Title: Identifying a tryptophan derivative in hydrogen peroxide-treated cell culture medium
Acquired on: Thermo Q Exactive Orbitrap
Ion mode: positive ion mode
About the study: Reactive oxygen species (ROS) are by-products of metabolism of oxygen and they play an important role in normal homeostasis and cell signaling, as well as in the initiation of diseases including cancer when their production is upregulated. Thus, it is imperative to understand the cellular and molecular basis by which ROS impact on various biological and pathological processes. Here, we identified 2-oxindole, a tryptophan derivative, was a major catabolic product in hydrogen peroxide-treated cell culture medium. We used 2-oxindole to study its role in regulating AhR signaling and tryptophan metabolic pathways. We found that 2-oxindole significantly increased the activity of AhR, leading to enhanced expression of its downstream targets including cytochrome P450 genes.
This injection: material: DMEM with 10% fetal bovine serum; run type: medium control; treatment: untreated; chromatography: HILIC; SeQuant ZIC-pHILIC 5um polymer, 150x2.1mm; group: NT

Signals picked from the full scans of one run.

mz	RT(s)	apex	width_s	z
284.0791	636	2.2e5	15	-
198.0101	636	1.8e5	40	-
439.0634	636	1.5e5	19	-
156.9837	636	1.1e5	39	-
447.0504	636	1.1e5	14	-
105.0904	636	9.8e4	6	-
232.0435	636	8.6e4	12	-
194.1283	636	7.5e4	14	-
256.9634	637	2.5e5	17	-
316.0552	637	1.3e5	11	-
180.0862	637	1.2e5	8	-
98.9845	639	3.5e5	9	-
258.4099	639	3.4e5	14	-
363.0816	639	2.6e5	14	-
182.1898	639	2.6e5	24	-
258.3985	639	2.2e5	8	-
344.0719	639	2.1e5	13	-
240.0992	639	1.6e5	16	-
132.1014	639	1.6e5	19	-
904.7884	639	1.5e5	19	-
140.0105	639	1.5e5	13	-
445.1619	639	1.4e5	19	-
461.6269	639	1.2e5	16	-
518.0377	639	1.2e5	13	-
100.5304	639	1.1e5	13	-
88.3573	639	8.8e4	19	-
69.8132	639	8.5e4	14	-
257.8073	641	2.8e5	14	-
469.1968	641	2.6e5	10	-
304.5854	641	2.2e5	10	-
166.0260	641	1.9e5	11	-
279.2533	641	1.5e5	16	-
226.1954	641	1.3e5	13	-
133.8423	641	1.2e5	22	-
104.0883	641	1.1e5	13	-
904.7786	641	1.1e5	19	-
166.0622	641	9.9e4	8	-
186.9380	641	9.8e4	16	-
185.1012	641	9.1e4	6	-
78.2679	641	8.9e4	14	-
